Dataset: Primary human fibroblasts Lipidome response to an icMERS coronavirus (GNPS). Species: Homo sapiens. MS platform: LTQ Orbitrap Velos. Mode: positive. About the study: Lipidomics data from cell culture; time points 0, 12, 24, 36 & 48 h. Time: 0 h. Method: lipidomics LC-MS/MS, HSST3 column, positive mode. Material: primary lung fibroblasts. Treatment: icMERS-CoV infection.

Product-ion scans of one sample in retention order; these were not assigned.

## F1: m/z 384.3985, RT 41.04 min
**ABUNDANT, above 33% of base peak** 310.309, 323.330, 366.372

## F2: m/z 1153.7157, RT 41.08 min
**ABUNDANT, above 33% of base peak** 309.356, 370.310, 682.555, 751.586, 754.995, 805.682, 825.303, 840.542, 846.708, 887.839, 897.620, 946.064, 1066.659, 1069.692, 1086.566, 1109.659, 1117.920, 1140.545

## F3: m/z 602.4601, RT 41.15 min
**ABUNDANT, above 33% of base peak** 199.115, 241.190, 255.187, 385.268, 441.333, 585.461
**LESS ABUNDANT, 8-33%** 185.084, 213.175, 413.301, 584.575
**LOW ABUNDANCE, below 8%** 227.128, 544.530, 583.359

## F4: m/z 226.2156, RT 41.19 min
**ABUNDANT, above 33% of base peak** 166.163, 167.163, 208.193
**LESS ABUNDANT, 8-33%** 100.103, 141.061, 150.195
**LOW ABUNDANCE, below 8%** 122.068, 136.173, 168.165, 169.106, 180.220, 184.151

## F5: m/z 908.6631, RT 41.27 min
**ABUNDANT, above 33% of base peak** 227.184, 255.218
**LESS ABUNDANT, 8-33%** 891.690

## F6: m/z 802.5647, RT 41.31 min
**ABUNDANT, above 33% of base peak** 241.193, 255.204, 441.325, 585.425, 641.489
**LESS ABUNDANT, 8-33%** 185.185, 199.128, 385.271, 399.362, 455.334, 613.495, 784.678, 785.614
**LOW ABUNDANCE, below 8%** 413.325

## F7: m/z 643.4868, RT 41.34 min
**ABUNDANT, above 33% of base peak** 531.520, 625.515, 626.546
**LESS ABUNDANT, 8-33%** 227.153, 341.162, 369.324, 460.426, 504.525, 539.359, 541.504, 543.406, 545.473, 569.468, 583.469, 585.483, 598.936, 607.354
**LOW ABUNDANCE, below 8%** 488.873

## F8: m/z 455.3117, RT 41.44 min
**ABUNDANT, above 33% of base peak** 174.999, 315.203, 437.409
**LESS ABUNDANT, 8-33%** 217.211, 245.148, 267.229, 325.297, 329.209, 371.263, 395.229, 397.331, 399.360, 419.405, 422.493, 423.505, 427.404, 438.385, 441.283

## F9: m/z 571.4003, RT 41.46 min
**ABUNDANT, above 33% of base peak** 513.505, 553.601, 554.584, 563.059
**LESS ABUNDANT, 8-33%** 314.378, 369.421, 370.403, 371.313, 511.403, 514.575, 515.508, 525.932, 527.628, 528.559, 539.487, 552.534
**LOW ABUNDANCE, below 8%** 399.236, 512.448

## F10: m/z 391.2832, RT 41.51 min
**ABUNDANT, above 33% of base peak** 148.968, 279.110
**LESS ABUNDANT, 8-33%** 71.089, 113.080, 166.984, 261.011, 373.339
**LOW ABUNDANCE, below 8%** 251.059

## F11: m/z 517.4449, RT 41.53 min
**ABUNDANT, above 33% of base peak** 405.351
**LESS ABUNDANT, 8-33%** 363.371, 502.516
**LOW ABUNDANCE, below 8%** 406.185, 445.479, 499.415

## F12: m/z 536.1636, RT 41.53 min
**ABUNDANT, above 33% of base peak** 149.044, 281.050, 299.061, 415.035
**LESS ABUNDANT, 8-33%** 167.055, 221.084, 223.063, 341.017, 344.975, 359.027
**LOW ABUNDANCE, below 8%** 104.107, 147.065, 225.042, 239.094, 326.964

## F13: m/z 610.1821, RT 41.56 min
**ABUNDANT, above 33% of base peak** 355.069
**LESS ABUNDANT, 8-33%** 149.044, 221.084, 239.094, 281.050, 285.009, 299.061, 400.983, 415.035
**LOW ABUNDANCE, below 8%** 167.055, 266.998, 344.975, 418.994

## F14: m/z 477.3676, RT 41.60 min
**ABUNDANT, above 33% of base peak** 459.450, 460.330
**LESS ABUNDANT, 8-33%** 364.392, 417.217, 419.424, 421.484, 458.507
**LOW ABUNDANCE, below 8%** 151.172, 323.339, 345.207, 363.442, 391.734, 401.859, 418.333, 431.498, 433.445, 435.492, 441.492

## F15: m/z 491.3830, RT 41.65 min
**ABUNDANT, above 33% of base peak** 473.409
**LESS ABUNDANT, 8-33%** 431.481, 433.400, 434.455, 455.472, 474.482
**LOW ABUNDANCE, below 8%** 123.055, 264.243, 328.284, 329.190, 330.402, 378.467, 391.373, 435.414, 447.417, 456.316, 463.544, 482.826

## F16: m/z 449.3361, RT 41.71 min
**ABUNDANT, above 33% of base peak** 431.351
**LESS ABUNDANT, 8-33%** 123.110, 151.188, 389.378, 391.311, 393.326, 413.397, 417.450, 432.226
**LOW ABUNDANCE, below 8%** 165.169, 221.241, 291.332, 309.309, 351.425, 375.388, 379.431, 407.489, 421.456

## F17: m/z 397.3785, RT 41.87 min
**ABUNDANT, above 33% of base peak** 284.322, 379.287
**LESS ABUNDANT, 8-33%** 267.269, 337.315, 339.309, 355.424, 365.347, 380.352
**LOW ABUNDANCE, below 8%** 170.211, 269.326, 271.189, 298.332, 309.326, 338.265, 341.387, 351.326, 361.348, 364.400

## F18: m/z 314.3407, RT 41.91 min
**ABUNDANT, above 33% of base peak** 296.362
**LOW ABUNDANCE, below 8%** 297.308

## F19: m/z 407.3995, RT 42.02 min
**ABUNDANT, above 33% of base peak** 375.462
**LESS ABUNDANT, 8-33%** 389.418

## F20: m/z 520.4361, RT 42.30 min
**ABUNDANT, above 33% of base peak** 502.501, 503.407
**LESS ABUNDANT, 8-33%** 501.851
**LOW ABUNDANCE, below 8%** 236.102, 252.182, 292.296, 353.316, 460.341, 461.295, 462.424, 468.478, 476.470, 484.356, 485.382, 488.503, 490.684, 492.045, 504.220

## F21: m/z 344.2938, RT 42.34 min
**ABUNDANT, above 33% of base peak** 327.218
**LESS ABUNDANT, 8-33%** 284.195, 326.334
**LOW ABUNDANCE, below 8%** 171.125, 231.220, 244.190, 258.311, 268.229, 282.294, 302.237, 308.199, 309.343, 312.219, 328.020

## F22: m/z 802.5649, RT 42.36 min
**ABUNDANT, above 33% of base peak** 184.073, 199.169, 255.231
**LESS ABUNDANT, 8-33%** 187.096, 241.143, 385.257, 441.319
**LOW ABUNDANCE, below 8%** 111.044, 124.999, 145.121, 169.085, 183.100, 185.077, 185.153, 201.184, 227.200, 241.215, 715.421

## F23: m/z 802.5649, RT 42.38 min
**ABUNDANT, above 33% of base peak** 255.300, 385.369, 441.471, 585.426, 641.494
**LESS ABUNDANT, 8-33%** 184.092, 199.168, 784.681, 785.662
**LOW ABUNDANCE, below 8%** 241.219, 513.407, 613.588, 617.729, 715.624, 743.643

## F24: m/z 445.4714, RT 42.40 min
**ABUNDANT, above 33% of base peak** 132.121, 314.381
**LESS ABUNDANT, 8-33%** 307.206, 427.424, 429.153
**LOW ABUNDANCE, below 8%** 139.099, 141.138, 315.111, 428.513

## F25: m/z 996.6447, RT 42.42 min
**ABUNDANT, above 33% of base peak** 802.414, 888.124, 936.598, 952.877, 977.853, 978.798, 980.019
**LESS ABUNDANT, 8-33%** 255.111, 704.939, 754.715, 781.420, 788.131, 811.745, 827.600, 880.647, 895.433, 911.531, 960.539

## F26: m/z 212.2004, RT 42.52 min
**ABUNDANT, above 33% of base peak** 72.047, 100.121, 141.183, 152.097, 153.145, 154.116, 194.105, 195.124
**LESS ABUNDANT, 8-33%** 123.135, 138.143, 139.959, 166.163, 170.141, 180.177
**LOW ABUNDANCE, below 8%** 116.135, 122.018, 150.194, 178.111

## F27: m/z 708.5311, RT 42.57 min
**ABUNDANT, above 33% of base peak** 231.134, 367.320, 461.395, 523.632, 650.546, 690.710, 691.599
**LESS ABUNDANT, 8-33%** 592.745, 597.619, 622.642, 632.578, 648.578, 649.489, 673.606, 676.606, 689.868
**LOW ABUNDANCE, below 8%** 262.314, 351.371

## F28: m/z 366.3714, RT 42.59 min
**ABUNDANT, above 33% of base peak** 348.335
**LESS ABUNDANT, 8-33%** 240.215, 265.174, 268.313, 282.281, 285.330, 308.361, 311.247, 322.319, 339.289, 349.257
**LOW ABUNDANCE, below 8%** 181.188, 267.220, 288.277, 293.213, 321.303, 331.265, 357.408

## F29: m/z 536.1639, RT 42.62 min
**ABUNDANT, above 33% of base peak** 149.044, 281.050, 299.061, 415.035
**LESS ABUNDANT, 8-33%** 167.055, 221.084, 223.063, 341.016, 344.975, 359.027
**LOW ABUNDANCE, below 8%** 147.065, 225.042, 239.094, 326.964, 477.477

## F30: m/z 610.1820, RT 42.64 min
**ABUNDANT, above 33% of base peak** 355.069
**LESS ABUNDANT, 8-33%** 149.044, 221.084, 227.200, 239.094, 255.231, 281.050, 283.262, 285.009, 299.061, 415.035
**LOW ABUNDANCE, below 8%** 284.266, 400.983, 418.994, 475.331, 489.054

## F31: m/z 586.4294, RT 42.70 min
**ABUNDANT, above 33% of base peak** 568.523, 569.458
**LESS ABUNDANT, 8-33%** 473.464, 481.413, 500.951, 526.493, 527.391, 528.535, 529.722, 530.480, 550.629, 551.474, 554.607, 567.396
**LOW ABUNDANCE, below 8%** 291.158, 460.460, 482.534, 510.616

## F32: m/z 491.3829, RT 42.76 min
**ABUNDANT, above 33% of base peak** 434.433, 473.457
**LESS ABUNDANT, 8-33%** 431.442, 433.368, 455.451, 459.477, 472.783, 474.467, 483.156
**LOW ABUNDANCE, below 8%** 123.062, 151.141, 264.259, 391.324, 415.362, 435.379, 445.505, 446.413, 449.495

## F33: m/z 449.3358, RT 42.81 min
**ABUNDANT, above 33% of base peak** 431.462
**LESS ABUNDANT, 8-33%** 413.463
**LOW ABUNDANCE, below 8%** 123.075, 141.125, 151.143, 165.196, 281.293, 309.309, 361.314, 379.414, 389.336, 393.394, 403.252, 407.462, 417.493, 419.482, 432.344, 433.209

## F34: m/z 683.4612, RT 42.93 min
**ABUNDANT, above 33% of base peak** 552.733, 664.530, 665.584
**LESS ABUNDANT, 8-33%** 370.392, 429.100, 498.485, 563.663, 585.672, 609.465, 622.680, 624.538, 625.495, 647.212, 651.606, 666.499
**LOW ABUNDANCE, below 8%** 355.208, 553.411, 623.462

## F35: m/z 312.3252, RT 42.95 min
**ABUNDANT, above 33% of base peak** 312.327
**LESS ABUNDANT, 8-33%** 294.227
**LOW ABUNDANCE, below 8%** 180.047, 183.064, 196.181, 200.059, 224.134, 227.190, 252.229, 254.004, 256.223, 266.268, 267.299, 268.272, 276.225, 277.287, 284.346, 295.152

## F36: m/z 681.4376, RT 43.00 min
**ABUNDANT, above 33% of base peak** 184.073, 556.467, 557.471
**LESS ABUNDANT, 8-33%** 133.085, 171.138, 185.076, 227.198, 363.168, 681.447
**LOW ABUNDANCE, below 8%** 255.923, 326.279, 372.252, 430.821, 498.730, 541.673, 571.566, 577.537, 668.134

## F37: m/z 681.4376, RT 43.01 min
**ABUNDANT, above 33% of base peak** 557.599, 663.611
**LESS ABUNDANT, 8-33%** 184.034, 556.566, 569.650, 583.687, 593.534, 607.501, 621.432, 622.594, 623.511, 625.461, 628.937, 636.649, 645.644, 649.487, 662.707, 664.563

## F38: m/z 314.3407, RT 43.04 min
**ABUNDANT, above 33% of base peak** 296.325
**LOW ABUNDANCE, below 8%** 297.206

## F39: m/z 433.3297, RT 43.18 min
**ABUNDANT, above 33% of base peak** 127.071, 141.064, 275.095, 289.104
**LESS ABUNDANT, 8-33%** 85.107, 99.084, 148.998, 293.156, 307.257, 320.923, 415.398
**LOW ABUNDANCE, below 8%** 195.106, 315.320, 322.919, 416.357

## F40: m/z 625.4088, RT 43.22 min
**ABUNDANT, above 33% of base peak** 517.419, 533.407, 607.487
**LESS ABUNDANT, 8-33%** 251.066, 341.173, 411.339, 503.444, 515.384, 569.404
**LOW ABUNDANCE, below 8%** 201.081, 513.358, 568.411, 608.258

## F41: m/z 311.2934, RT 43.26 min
**ABUNDANT, above 33% of base peak** 275.283, 293.267
**LESS ABUNDANT, 8-33%** 97.030, 109.060, 121.136, 123.111, 125.096, 137.168, 151.166, 177.151, 205.083, 223.155, 237.179, 251.214, 255.043, 265.308, 276.344, 294.229

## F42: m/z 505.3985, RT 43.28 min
**ABUNDANT, above 33% of base peak** 487.507
**LESS ABUNDANT, 8-33%** 486.554, 488.432, 497.058
**LOW ABUNDANCE, below 8%** 210.175, 283.060, 338.408, 348.390, 379.398, 407.476, 417.252, 431.408, 445.516, 446.535, 447.400, 469.486

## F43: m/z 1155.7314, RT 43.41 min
**ABUNDANT, above 33% of base peak** 623.536, 762.125, 767.683, 807.976, 857.796, 955.522, 979.569, 994.751, 1054.835, 1063.890, 1068.796, 1097.223, 1123.775, 1137.936
**LESS ABUNDANT, 8-33%** 681.106, 873.186, 895.550, 967.769

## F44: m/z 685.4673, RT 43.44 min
**ABUNDANT, above 33% of base peak** 149.044, 221.084, 225.042, 341.017, 342.017, 355.068, 356.069, 359.027, 360.027, 430.087
**LESS ABUNDANT, 8-33%** 184.072, 222.084, 226.042, 239.094, 285.008, 286.009, 299.060, 429.086

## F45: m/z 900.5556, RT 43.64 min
**ABUNDANT, above 33% of base peak** 184.073, 281.247, 309.277
**LESS ABUNDANT, 8-33%** 133.085, 187.096
**LOW ABUNDANCE, below 8%** 103.034, 145.033, 259.725, 336.139, 432.455, 469.677, 518.802

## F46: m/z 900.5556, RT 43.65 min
**ABUNDANT, above 33% of base peak** 281.174, 309.318, 715.839, 813.588, 814.697, 882.793, 883.794
**LESS ABUNDANT, 8-33%** 310.386, 573.381, 627.449, 780.823, 805.745, 815.648, 841.319, 842.431, 858.868, 864.634, 865.549

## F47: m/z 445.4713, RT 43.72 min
**ABUNDANT, above 33% of base peak** 132.045, 314.323, 429.136
**LESS ABUNDANT, 8-33%** 139.064, 289.100, 307.160, 389.248, 427.380
**LOW ABUNDANCE, below 8%** 141.056, 177.055, 189.105, 287.066, 305.204, 315.070, 428.436

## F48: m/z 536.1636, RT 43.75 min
**ABUNDANT, above 33% of base peak** 149.044, 281.050, 299.061, 415.035
**LESS ABUNDANT, 8-33%** 167.055, 221.084, 223.063, 341.017, 344.975, 359.027
**LOW ABUNDANCE, below 8%** 147.065, 225.042, 239.094, 326.965, 503.106

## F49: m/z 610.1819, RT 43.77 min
**ABUNDANT, above 33% of base peak** 355.069
**LESS ABUNDANT, 8-33%** 149.044, 221.083, 239.094, 281.050, 285.009, 299.061, 400.983, 415.035
**LOW ABUNDANCE, below 8%** 167.055, 266.998, 344.975, 418.994

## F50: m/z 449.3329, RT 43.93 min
**ABUNDANT, above 33% of base peak** 431.421
**LESS ABUNDANT, 8-33%** 123.027, 141.081, 142.108, 290.277, 291.160, 307.183, 308.197, 309.227, 391.468, 405.373, 413.496, 432.336
**LOW ABUNDANCE, below 8%** 109.032, 151.116, 389.401, 393.350, 403.493

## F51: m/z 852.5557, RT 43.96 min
**ABUNDANT, above 33% of base peak** 184.073, 765.443
**LESS ABUNDANT, 8-33%** 106.880, 124.937, 142.948, 227.200, 256.756, 327.132, 328.352, 437.205, 509.208, 691.635, 786.106
**LOW ABUNDANCE, below 8%** 116.010, 135.133, 342.200, 519.369, 684.108

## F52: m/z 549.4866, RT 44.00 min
**ABUNDANT, above 33% of base peak** 493.361
**LESS ABUNDANT, 8-33%** 437.244, 531.499
**LOW ABUNDANCE, below 8%** 489.353

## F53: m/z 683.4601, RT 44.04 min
**ABUNDANT, above 33% of base peak** 429.070, 665.572
**LESS ABUNDANT, 8-33%** 341.060, 355.104, 552.625, 623.339, 664.606, 666.389
**LOW ABUNDANCE, below 8%** 295.177, 314.291, 553.411, 585.597, 607.389, 624.477, 625.462, 627.472, 647.545, 651.472

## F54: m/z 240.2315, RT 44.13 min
**ABUNDANT, above 33% of base peak** 100.108, 181.200
**LESS ABUNDANT, 8-33%** 136.149, 164.205, 180.193, 222.272, 223.231
**LOW ABUNDANCE, below 8%** 141.141, 198.225

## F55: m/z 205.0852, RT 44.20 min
**ABUNDANT, above 33% of base peak** 149.097, 187.135
**LESS ABUNDANT, 8-33%** 95.132, 107.073, 123.142, 129.102, 143.078, 145.153, 164.008, 167.980, 177.129, 188.125, 188.786
**LOW ABUNDANCE, below 8%** 93.078, 121.056, 169.135

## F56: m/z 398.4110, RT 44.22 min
**ABUNDANT, above 33% of base peak** 299.194, 380.422, 381.333
**LESS ABUNDANT, 8-33%** 338.319, 342.334, 352.432, 353.420
**LOW ABUNDANCE, below 8%** 199.141, 255.173, 298.308, 324.246, 339.295, 340.341, 355.323, 356.371, 362.417, 363.445, 366.402

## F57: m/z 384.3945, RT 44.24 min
**ABUNDANT, above 33% of base peak** 366.391
**LESS ABUNDANT, 8-33%** 367.369
**LOW ABUNDANCE, below 8%** 324.298, 338.356

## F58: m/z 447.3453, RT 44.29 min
**ABUNDANT, above 33% of base peak** 141.094, 289.096, 307.202
**LESS ABUNDANT, 8-33%** 85.106, 99.097
**LOW ABUNDANCE, below 8%** 149.000, 167.054, 431.210

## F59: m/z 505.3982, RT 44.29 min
**ABUNDANT, above 33% of base peak** 487.488
**LESS ABUNDANT, 8-33%** 486.551, 488.447, 497.123
**LOW ABUNDANCE, below 8%** 281.106, 393.437, 447.358, 449.298, 459.435, 473.443

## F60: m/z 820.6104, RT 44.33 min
**ABUNDANT, above 33% of base peak** 227.175, 255.225, 803.669
**LOW ABUNDANCE, below 8%** 802.941

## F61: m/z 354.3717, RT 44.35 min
**ABUNDANT, above 33% of base peak** 336.346, 337.277
**LESS ABUNDANT, 8-33%** 103.080, 175.074, 267.047, 268.265, 294.320, 295.287, 296.358, 308.319, 310.351, 318.334, 326.314
**LOW ABUNDANCE, below 8%** 181.120, 211.151, 212.244, 225.253, 313.282

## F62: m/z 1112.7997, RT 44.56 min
**ABUNDANT, above 33% of base peak** 227.200, 255.231, 283.262
**LOW ABUNDANCE, below 8%** 155.069

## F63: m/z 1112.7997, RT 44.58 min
**ABUNDANT, above 33% of base peak** 255.175, 283.247
**LESS ABUNDANT, 8-33%** 227.169, 1095.746

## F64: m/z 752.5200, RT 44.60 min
**ABUNDANT, above 33% of base peak** 184.023
**LESS ABUNDANT, 8-33%** 497.255, 752.530
**LOW ABUNDANCE, below 8%** 498.345, 693.649, 734.699, 735.690

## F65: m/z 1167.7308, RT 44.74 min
**ABUNDANT, above 33% of base peak** 1082.583, 1149.995
**LESS ABUNDANT, 8-33%** 550.951, 605.352, 705.676, 715.671, 841.553, 857.625, 879.771, 903.850, 984.407, 1038.838, 1047.743, 1066.587, 1075.744, 1107.822, 1121.828, 1131.772

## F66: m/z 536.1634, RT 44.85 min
**ABUNDANT, above 33% of base peak** 149.044, 281.050, 299.061, 415.035
**LESS ABUNDANT, 8-33%** 167.055, 221.084, 223.063, 341.017, 344.975, 359.027
**LOW ABUNDANCE, below 8%** 147.065, 225.042, 239.094, 326.965

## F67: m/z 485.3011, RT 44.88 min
**ABUNDANT, above 33% of base peak** 425.336, 466.412, 467.452, 468.480
**LESS ABUNDANT, 8-33%** 355.310, 359.251, 426.447, 427.489, 449.401, 450.408, 476.582
**LOW ABUNDANCE, below 8%** 246.126, 257.182, 299.351, 309.208, 397.347, 424.399, 439.417

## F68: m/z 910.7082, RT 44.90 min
**ABUNDANT, above 33% of base peak** 650.749, 893.769
**LESS ABUNDANT, 8-33%** 367.322, 368.398, 649.579, 851.860, 874.712, 875.685, 892.794, 895.604
**LOW ABUNDANCE, below 8%** 613.518, 651.649, 725.629, 781.781, 822.551, 823.649, 825.896, 852.802

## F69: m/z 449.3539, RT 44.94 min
**ABUNDANT, above 33% of base peak** 141.102, 142.122, 290.192, 291.154, 308.207, 309.195, 431.504
**LESS ABUNDANT, 8-33%** 85.082, 99.072, 100.135, 123.122, 143.057, 151.072, 289.214, 307.287, 391.435, 413.445, 430.437

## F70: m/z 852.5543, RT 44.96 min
**ABUNDANT, above 33% of base peak** 184.005, 765.531
**LESS ABUNDANT, 8-33%** 834.764
**LOW ABUNDANCE, below 8%** 667.729, 766.625, 792.724, 793.689

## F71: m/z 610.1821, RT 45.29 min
**ABUNDANT, above 33% of base peak** 355.069
**LESS ABUNDANT, 8-33%** 149.044, 221.084, 239.094, 281.050, 285.009, 299.061, 400.983, 415.035
**LOW ABUNDANCE, below 8%** 104.107, 167.055, 184.073, 266.998, 344.975, 418.994

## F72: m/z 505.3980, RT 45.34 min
**ABUNDANT, above 33% of base peak** 487.504
**LESS ABUNDANT, 8-33%** 447.501, 486.522, 488.457, 497.014
**LOW ABUNDANCE, below 8%** 221.131, 225.256, 233.147, 255.272, 294.277, 312.779, 323.298, 347.304, 375.302, 415.491, 417.241, 443.344, 473.652

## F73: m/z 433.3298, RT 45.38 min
**ABUNDANT, above 33% of base peak** 127.086, 141.107, 148.976, 275.075, 289.067, 320.944, 322.920, 415.333
**LESS ABUNDANT, 8-33%** 85.098, 99.128, 293.199, 307.154, 319.017, 375.307, 416.239
**LOW ABUNDANCE, below 8%** 123.112, 210.930, 387.374

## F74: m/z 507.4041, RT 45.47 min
**ABUNDANT, above 33% of base peak** 489.455
**LESS ABUNDANT, 8-33%** 447.299, 448.397, 471.501
**LOW ABUNDANCE, below 8%** 225.082, 236.295, 253.040, 328.380, 329.331, 407.400, 449.461, 451.497, 461.551, 475.560, 490.319
